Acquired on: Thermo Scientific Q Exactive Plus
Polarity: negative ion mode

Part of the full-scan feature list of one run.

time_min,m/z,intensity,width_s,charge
5.95,247.544,1.7e5,5,2
5.95,163.044,1.3e5,4,1
5.95,397.172,9.9e4,6,1
5.96,301.177,2.5e5,4,1
5.98,93.035,3.2e5,4,1
5.98,219.028,3.1e5,5,1
5.98,106.042,2.5e5,3,1
5.98,323.125,2.0e5,3,1
5.98,296.970,9.7e4,5,1
5.98,197.046,5.1e5,4,1
5.98,355.049,2.0e5,3,1
5.98,232.059,1.1e5,8,2
5.98,431.192,1.1e5,3,1
5.98,333.135,8.5e4,3,1
5.99,348.167,5.7e5,3,1
5.99,215.093,4.3e5,3,1
5.99,220.062,2.1e5,4,1
6.00,229.098,8.9e5,3,1
6.00,479.120,2.6e5,16,1
6.00,331.176,1.5e5,3,1
6.00,855.922,9.8e4,3,2
6.01,175.098,2.2e5,4,1
6.01,319.083,1.8e5,3,1
6.02,243.172,5.8e5,4,1
6.02,254.104,2.8e5,4,1
6.02,267.088,1.8e5,3,1
6.02,585.289,1.1e5,5,1
6.03,461.109,1.9e5,16,-
6.03,457.081,1.2e5,3,1
6.03,345.101,9.7e4,3,1
6.05,287.104,2.6e5,3,1
6.07,304.965,1.6e5,4,1
6.10,397.172,9.9e4,3,1
6.10,405.207,9.7e4,3,1
6.10,278.107,2.3e5,3,1
6.10,486.257,1.2e5,3,1
6.12,241.120,4.3e5,3,1
6.12,163.040,3.5e5,10,-
6.12,281.140,3.0e5,3,1
6.12,250.072,2.1e5,3,1
6.12,280.119,1.3e5,3,1
6.14,487.125,1.4e5,3,1
6.15,269.103,2.1e5,3,1
6.15,217.108,1.4e5,3,1
6.16,203.093,2.5e5,3,1
6.16,787.217,1.7e5,3,1
6.16,519.266,1.0e5,9,1
6.16,553.206,9.5e4,3,1
6.17,627.242,1.1e5,3,1
6.19,473.224,1.6e5,3,1
6.19,383.044,1.4e5,3,1
6.20,172.098,2.3e5,8,1
6.20,277.156,1.4e5,4,1
6.21,700.316,2.2e5,6,1
6.21,246.098,1.8e5,3,1
6.21,220.062,9.5e4,4,1
6.22,300.136,5.9e5,10,1
6.22,227.129,3.8e5,4,1
6.22,273.088,1.3e5,4,1
6.22,299.150,9.5e4,4,1
6.23,221.046,4.5e5,4,1
6.23,222.023,4.1e5,4,1
6.23,597.232,1.2e5,3,1
6.23,85.066,9.4e4,3,-
6.24,413.055,1.5e5,3,1
6.24,199.059,1.1e5,5,-
6.25,192.067,7.4e5,4,1
6.26,220.008,7.2e5,4,1
6.27,206.082,8.7e4,4,1
6.28,326.071,1.0e5,4,1
6.28,563.141,3.0e5,3,1
6.28,201.114,1.8e5,4,1
6.28,203.129,1.3e5,4,1
6.28,352.104,1.1e5,4,1
6.29,583.216,9.7e4,2,1
6.31,239.129,2.8e5,3,1
6.31,335.162,2.5e5,4,1
6.31,441.198,1.1e5,7,1
6.31,209.082,7.7e5,3,1
6.31,335.114,1.1e5,3,1
6.32,159.066,2.9e5,3,-
6.32,611.248,1.2e5,3,1
6.33,321.146,1.8e5,4,1
6.34,377.136,7.1e5,3,1
6.35,652.274,1.4e5,2,1
6.35,652.793,1.2e5,3,2
6.35,323.135,2.4e5,3,1
6.35,548.237,2.2e5,3,1
6.35,471.097,1.4e5,3,1
6.38,199.098,1.5e5,3,1
6.39,146.061,1.8e5,3,1
6.39,182.082,1.1e5,4,1
6.40,222.023,1.4e5,3,1
6.41,230.140,1.3e5,3,-
6.42,597.232,1.0e5,4,1
6.42,164.072,8.2e4,5,-
6.43,187.007,3.2e5,4,1
6.43,439.107,1.1e5,3,1
6.43,277.156,9.2e4,3,1
6.44,589.160,1.1e5,3,1
6.44,563.292,1.0e5,8,-
6.46,427.234,1.9e5,3,1
6.46,357.215,1.7e5,6,1
6.46,581.237,1.5e5,3,1
6.48,249.081,2.7e5,4,1
6.48,107.050,9.5e4,4,-
6.48,151.040,9.1e4,5,-
6.49,517.251,2.5e5,4,1
6.49,656.258,1.2e5,3,1
6.49,625.141,8.6e4,12,-
6.51,327.088,2.0e5,3,1
6.52,230.104,3.2e5,4,1
6.52,700.316,1.4e5,5,1
6.52,238.084,8.8e4,3,-
6.52,272.114,8.1e4,4,-
6.53,201.113,1.5e5,4,1
6.53,332.045,1.1e5,4,1
6.54,261.134,5.4e5,3,1
6.54,239.093,4.8e5,3,1
6.54,172.098,4.1e5,4,1
6.54,179.035,8.7e4,4,-
6.55,225.113,9.4e5,7,1
6.55,227.054,2.2e5,4,1
6.55,141.056,1.5e5,3,-
6.55,258.991,9.8e4,4,-
6.55,341.122,8.1e4,3,-
6.56,330.204,2.5e5,3,1
6.56,244.044,2.2e5,4,1
6.57,491.215,1.7e5,3,1
6.57,159.072,9.6e4,3,-
6.58,215.093,1.0e5,8,-
6.59,498.257,9.3e4,4,1
6.59,371.230,9.1e4,4,1
6.60,300.193,1.2e5,3,1
6.60,347.117,8.2e4,3,-
6.60,375.109,2.6e5,3,1
6.60,247.119,2.5e5,3,1
6.60,430.099,2.5e5,3,1
6.60,801.233,1.1e5,3,1
6.60,698.337,9.0e4,3,1
6.60,392.099,8.8e4,4,1
6.62,485.224,9.6e4,7,1
6.63,289.083,3.2e5,3,1
6.63,253.108,1.2e5,4,1
6.63,393.083,1.1e5,3,1
6.64,349.057,2.4e5,3,1
6.65,403.209,1.3e5,3,1
6.65,242.104,8.1e4,3,1
6.66,275.104,1.5e5,3,1
6.66,522.167,1.3e5,3,1
6.68,607.319,9.2e4,8,1
6.69,285.171,3.0e5,3,1
6.69,332.162,1.9e5,15,1
6.69,344.219,9.6e4,4,1
6.70,479.120,3.4e5,3,1
6.71,277.156,5.1e5,3,1
6.71,247.155,2.3e5,3,1
6.71,457.135,1.3e5,3,1
6.71,357.215,1.0e5,3,1
6.72,175.098,1.8e5,4,1
6.75,327.088,2.3e5,4,1
6.76,330.204,1.6e5,3,1
6.76,383.205,1.6e5,7,-
6.76,547.297,1.5e5,3,1
6.76,374.164,1.4e5,3,1
6.76,371.219,1.1e5,3,1
6.76,203.129,9.4e4,4,-
6.77,561.277,3.4e5,3,1
6.77,412.089,2.8e5,3,1
6.77,250.018,2.3e5,3,1
6.77,161.046,1.5e5,22,1
6.77,202.109,8.5e4,3,1
6.79,206.082,2.8e5,3,1
6.79,215.093,1.3e5,4,1
6.79,487.125,9.3e4,4,1
6.79,243.059,8.9e4,4,2
6.79,162.056,3.0e5,4,1
6.79,217.108,2.6e5,3,1
6.79,585.326,2.4e5,3,1
6.81,194.028,3.9e5,4,1
6.81,238.018,8.3e4,4,-
6.82,163.040,2.2e5,4,1
6.83,493.231,9.1e4,3,1
6.83,447.225,8.3e4,4,1
6.84,300.193,1.3e5,4,1
6.84,227.129,1.1e5,9,1
6.85,688.137,2.9e5,3,1
6.85,314.209,1.8e5,3,1
6.87,252.034,4.8e5,3,1
6.89,384.141,2.4e5,5,1
6.89,467.159,9.6e4,3,1
6.89,327.088,9.5e4,5,1
6.90,184.098,4.8e5,4,1
6.90,207.066,3.7e5,4,1
6.90,367.151,2.1e5,6,1
6.90,259.145,1.5e5,7,1
6.90,303.135,8.0e4,6,1
6.91,232.060,1.2e5,10,1
6.92,333.098,3.5e5,3,1
6.92,269.140,1.7e5,5,1
